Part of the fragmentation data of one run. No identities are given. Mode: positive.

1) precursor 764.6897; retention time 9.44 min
88.1129 1
102.1282 19
369.3511 1
465.3931 1
467.4006 1
467.4232 1
490.3961 1
491.3997 1
493.4252 4
495.4422 1
496.4445 1
497.4462 1
508.5182 1
519.4409 1
521.4561 1
547.4684 4
551.4940 1
575.5107 1
577.5182 1
578.5199 1
579.5367 8
603.5353 1
617.1775 5
747.7453 1
764.6840 100

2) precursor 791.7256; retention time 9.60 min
263.2390 4
491.4096 33
492.4140 58
493.4251 49
494.4298 100
495.4410 14
496.4460 31
517.4249 25
518.4291 50
519.4410 21
520.4454 49
521.4594 6
522.4616 12
545.4563 20
546.4604 44
547.4735 10
548.4759 27
550.4924 5
573.4879 18
574.4915 71
575.5032 16
576.5073 50
601.5193 15
602.5243 58
604.5371 6
756.6603 7
774.6666 40
789.1730 3

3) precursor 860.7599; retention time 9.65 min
88.1132 5
549.4860 100
573.4869 3
575.5025 11
577.5171 9
587.4655 4
589.4836 2
843.7021 22

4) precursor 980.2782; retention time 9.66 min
147.0629 1
221.0857 2
281.0508 8
291.2321 1
295.1031 1
341.0151 2
347.2573 1
355.0685 5
369.1192 1
400.9865 1
415.0309 2
429.0886 12
503.1076 8
655.4938 3
725.1654 1
822.6602 2
895.7180 1
895.7434 1
898.6733 1
898.7035 2
921.6733 1
921.7023 3
922.6679 1
945.7153 1
962.8456 1
963.2508 2
963.7236 24
980.2759 100

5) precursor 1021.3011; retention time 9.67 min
59.0639 7
102.1299 4
872.6525 1
936.7347 2
961.3900 1
961.5169 1
1002.8795 6
1004.7531 5
1021.3152 100

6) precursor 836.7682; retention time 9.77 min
88.1136 30
523.4697 1
532.7398 1
533.7513 1
549.4885 9
551.5031 2
563.4646 1
575.5071 1
577.5192 25
605.5510 1
612.8851 1
819.7065 1
836.7614 100

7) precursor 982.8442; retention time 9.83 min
88.1136 5
357.0760 1
798.6778 2
824.6601 2
897.6934 16
899.7258 3
900.7081 69
924.6899 3
924.7175 4
965.6815 3
965.7194 4
965.7485 6
973.7267 2
982.8354 100

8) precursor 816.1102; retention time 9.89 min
184.0772 43
205.1553 26
495.4374 41
517.4202 11
543.4427 32
549.4888 43
571.4929 11
577.5032 100
577.5313 72
814.0285 26

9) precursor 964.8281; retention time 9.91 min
88.1134 11
102.1284 1
573.4919 1
575.5019 11
651.5287 1
653.5523 7
947.7637 4
964.8256 100

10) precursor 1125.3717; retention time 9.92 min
88.1130 21
89.1237 1
219.1756 6
744.4455 2
850.6904 5
900.6942 1
900.7367 3
924.7170 3
949.7223 3
975.7182 4
1063.6118 1
1107.6151 4
1108.7953 7
1108.8589 2
1125.3793 100

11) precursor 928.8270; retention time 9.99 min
74.0992 1
88.1141 2
102.1293 25
831.5345 1
893.6249 1
910.8555 1
911.7217 5
925.7602 1
928.8224 100

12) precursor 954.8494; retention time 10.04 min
100.1124 1
102.1280 27
925.7209 1
937.7223 1
937.7611 1
954.8420 100

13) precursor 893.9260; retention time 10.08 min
88.1134 100
89.1168 28
90.1183 4
576.3759 5
576.5027 4
577.4984 4
578.5230 6
579.5291 8
580.5115 7
604.5252 8
605.5303 9
606.5391 7
825.6818 22
828.6323 5
828.6693 28
858.7013 23
858.7465 8
876.7263 7
876.7597 8

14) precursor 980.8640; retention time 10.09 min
100.1131 1
102.1286 21
291.2313 1
655.4907 1
927.7840 1
963.7294 9
977.7115 1
980.8582 100

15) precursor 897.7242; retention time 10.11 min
203.1791 6
269.2263 7
270.2298 4
287.2372 11
288.2403 7
313.2738 8
314.2769 4
337.2741 6
549.4860 4
550.4864 7
574.4904 6
575.5023 71
576.5055 100
578.5206 5
597.4875 10
598.4911 21
599.5028 23
600.5063 36
601.5190 8
602.5225 16
604.5381 5
623.5032 19
624.5060 41
625.5186 10
626.5210 16
862.7339 8
880.7456 65
894.9000 5

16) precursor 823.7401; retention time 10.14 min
265.2508 1
493.4255 1
494.4280 1
521.4563 1
522.4625 3
523.4657 4
524.4719 8
525.4771 7
526.4789 5
547.4710 1
548.4752 5
549.4791 10
550.4822 11
551.4968 4
552.4989 3
553.5128 1
554.5310 1
576.5029 2
577.5082 7
578.5114 8
579.5296 3
580.5262 2
606.5411 1
821.1022 1
823.7482 100

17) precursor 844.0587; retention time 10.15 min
546.5684 11
547.4761 100
571.4561 23
599.4990 23
711.7524 51
826.7849 55

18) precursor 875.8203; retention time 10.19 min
263.2363 4
264.2403 4
573.4880 3
574.4916 13
575.4971 37
576.5045 75
577.5093 100
578.5128 86
579.5242 15
580.5286 12
599.5022 8
600.5063 40
601.5099 76
602.5135 71
603.5259 13
604.5286 13
840.7414 9
857.7490 3
858.7527 79
872.9823 4

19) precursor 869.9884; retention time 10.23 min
88.1135 98
89.1161 56
261.2252 8
523.4843 45
570.5613 12
572.4796 47
572.5756 35
599.5128 36
782.5557 41
782.5853 28
811.6315 42
839.6971 29
839.7343 100
852.8110 58

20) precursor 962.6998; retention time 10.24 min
88.1136 2
575.5038 1
577.5054 3
613.5423 3
617.5398 2
639.5320 2
640.5475 3
665.5497 1
877.7201 53
880.7507 4
904.7415 29
918.7156 1
927.7632 1
945.7918 5
962.7037 100

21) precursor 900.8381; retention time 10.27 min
261.2208 4
262.2250 4
339.2891 6
340.2933 5
550.4908 6
551.4946 5
575.5023 11
576.5072 22
577.5119 25
578.5219 13
579.5256 13
596.8564 5
598.4911 11
599.4998 31
600.5063 63
601.5114 86
602.5223 61
603.5272 80
604.5376 47
605.5411 53
625.5161 6
626.5222 24
627.5261 34
628.5355 5
629.5410 6
865.7556 14
883.7657 100
897.9158 5

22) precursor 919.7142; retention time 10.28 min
88.1133 36
89.1165 4
576.5092 2
578.5225 1
603.5326 3
604.5364 7
901.8772 1
902.7802 1
919.7138 100

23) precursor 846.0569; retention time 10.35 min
266.2812 43
546.5680 61
547.4675 41
548.5728 20
549.4722 20
575.5184 83
827.8604 100
828.7764 75
828.8048 25
828.8434 50

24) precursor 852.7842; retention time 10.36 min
550.4917 2
551.4933 5
552.4977 8
553.5071 9
554.5106 10
555.5175 5
575.4943 1
576.5075 5
577.5084 15
578.5121 22
579.5164 16
580.5281 4
581.5311 3
605.5366 1
606.5540 1
607.5480 1
801.6375 1
817.6654 1
835.7524 1
852.7806 100

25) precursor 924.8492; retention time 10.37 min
203.1795 8
265.2520 3
269.2267 9
287.2370 15
313.2559 5
337.2732 4
339.2899 14
341.3048 5
575.5006 2
577.5179 21
601.5179 11
603.5322 100
605.5462 2
623.5021 19
625.5172 61
627.5332 21
651.5332 22
889.7655 4
907.7718 49
921.8268 4

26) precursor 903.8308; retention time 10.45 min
59.0632 2
263.2369 2
340.2917 2
574.4902 3
576.5051 3
577.5138 9
578.5204 15
579.5255 16
580.5283 12
599.5029 4
600.5060 17
601.5112 40
602.5191 66
603.5264 89
604.5318 100
605.5407 77
606.5447 65
607.5533 9
608.5599 7
628.5385 8
629.5423 20
630.5443 21
632.5642 2
868.7772 9
886.7839 69
900.9205 3

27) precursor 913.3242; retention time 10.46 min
203.1795 3
264.2677 6
269.2271 3
287.2379 5
327.2893 3
339.2882 3
591.5357 36
592.5369 41
608.8592 17
609.8637 20
610.8704 16
611.8805 11
612.8851 6
613.5186 9
613.8973 4
614.5237 9
614.6207 5
615.6248 3
616.5405 3
625.5168 9
626.5229 9
628.5408 3
894.8623 17
895.7783 3
895.8641 27
896.7764 14
905.7531 4
913.3165 100

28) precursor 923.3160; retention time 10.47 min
576.5037 1
577.5209 1
577.5372 1
578.5139 1
578.5399 1
601.5222 1
602.5180 1
613.8983 1
623.5057 1
625.5114 1
634.8657 1
649.5168 1
650.5256 1
841.7202 1
906.7678 1
923.3057 100

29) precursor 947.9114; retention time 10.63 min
88.1131 100
89.1166 12
611.8735 12
612.8800 14
613.8878 6
643.9310 32
644.9410 24
645.9483 4
907.7734 9

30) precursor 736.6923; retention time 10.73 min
88.0763 3
88.1130 60
178.9998 5
369.3525 3
370.3540 3
431.2809 9
611.2592 2
683.5570 3
701.5717 26
718.6031 1
719.5784 3
719.7329 2
736.6935 100

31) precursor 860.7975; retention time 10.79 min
97.1090 1
313.2755 1
537.5146 4
537.5396 2
559.4957 3
559.5104 1
561.4749 2
561.4975 2
561.5303 7
563.5392 21
565.5515 15
573.4753 3
573.4966 2
575.5017 6
576.4971 2
577.4902 1
577.5312 3
587.5394 30
589.5246 2
589.5560 6
601.5246 8
603.5251 4
603.5534 2
615.5596 1
759.5495 2
843.7141 1
843.7803 12
860.7889 100

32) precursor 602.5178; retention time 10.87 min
88.1135 38
217.1274 1
252.2644 10
585.3512 2
602.5168 100

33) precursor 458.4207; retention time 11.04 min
88.1139 100
102.1310 3
398.2898 7
441.3048 7
458.4184 81

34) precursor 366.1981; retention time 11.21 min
88.1132 79
102.1291 3
201.0461 9
257.2097 3
279.0943 100
282.1829 2
283.1555 3
306.1885 2
331.2537 9
349.3043 2
366.1975 33

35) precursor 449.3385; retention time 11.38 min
59.0625 45
88.1133 2
102.1285 5
350.3575 1
366.2217 2
389.2238 1
414.2425 1
449.3431 100

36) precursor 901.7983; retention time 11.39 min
577.5073 1
599.5013 1
600.5057 3
601.5189 8
602.5220 19
603.5325 5
604.5373 10
619.6033 2
621.4750 1
628.5354 1
645.6151 2
673.6476 1
841.5154 1
884.7858 5
884.9183 1
901.8016 100

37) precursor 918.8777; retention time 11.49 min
88.1129 1
547.4704 1
575.4999 11
577.5193 2
603.5395 1
613.8892 2
614.8853 2
617.5812 3
619.5992 12
621.6155 46
645.6173 50
647.6334 8
673.6448 7
828.6598 1
858.7075 4
900.7462 1
901.7258 1
901.8481 5
901.9312 2
918.8753 100

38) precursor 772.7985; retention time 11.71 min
97.1015 2
111.1163 2
125.1320 2
279.2307 4
298.2740 3
475.5229 33
492.5510 5
517.4940 2
571.6168 3
643.6351 3
755.7618 65
772.7894 100

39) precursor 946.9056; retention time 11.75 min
369.3519 1
575.5018 7
577.5211 1
603.5313 7
645.6177 5
647.6319 53
649.6475 37
673.6492 42
675.6630 7
929.8840 9
946.9075 100

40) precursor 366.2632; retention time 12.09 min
88.1132 78
201.0459 9
223.1088 3
279.0936 100
279.1834 3
331.2545 4
349.2638 2
366.2647 25

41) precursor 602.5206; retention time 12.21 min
88.1130 43
161.0591 1
217.1226 2
261.1461 1
384.3135 1
413.2708 2
414.2709 1
462.8517 1
464.8393 1
464.8956 1
483.3561 1
498.8881 1
525.2156 4
529.2747 1
537.2506 3
542.8910 2
555.2738 1
585.3371 4
600.5408 1
602.5156 100

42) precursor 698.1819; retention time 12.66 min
498.1490 2
521.1390 10
594.1663 18
638.1571 100
656.1677 6
698.1794 61

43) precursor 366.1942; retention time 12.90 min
88.1133 73
201.0465 10
223.1073 2
279.0934 100
331.2529 4
366.1987 34

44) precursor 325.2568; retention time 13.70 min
84.0823 6
88.1132 100
102.1277 3
127.0878 4
181.0612 3
196.1446 4
208.1703 6
222.9780 3
223.1081 8
224.1418 3
224.1764 4
238.1558 16
242.1493 3
242.1853 13
264.9872 12
266.1082 2
266.1820 2
283.1658 3
308.1684 3
308.2552 3
325.2611 76

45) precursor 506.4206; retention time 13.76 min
88.1134 19
102.1282 5
116.1438 100
506.4214 46

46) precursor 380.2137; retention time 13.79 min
60.0834 3
84.0829 3
88.1136 17
102.1285 100
195.1233 4
201.0476 5
251.0457 3
259.9394 3
279.0930 47
279.1731 2
293.1950 4
297.1679 4
301.8720 5
319.8851 6
363.1954 3
363.3099 8
380.2159 49

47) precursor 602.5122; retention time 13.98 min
88.1133 44
525.2151 2
555.2605 1
602.5156 100

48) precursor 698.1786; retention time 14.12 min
521.1400 11
594.1677 18
638.1585 100
656.1690 6
698.1794 60

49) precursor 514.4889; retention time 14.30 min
88.1134 80
102.1279 4
116.1452 2
289.9675 3
413.2660 50
514.4816 100

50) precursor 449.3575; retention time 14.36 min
59.0630 100
102.1290 5

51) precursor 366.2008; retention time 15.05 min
88.1133 68
201.0462 10
223.1080 3
279.0930 100
331.2490 4
366.1984 31

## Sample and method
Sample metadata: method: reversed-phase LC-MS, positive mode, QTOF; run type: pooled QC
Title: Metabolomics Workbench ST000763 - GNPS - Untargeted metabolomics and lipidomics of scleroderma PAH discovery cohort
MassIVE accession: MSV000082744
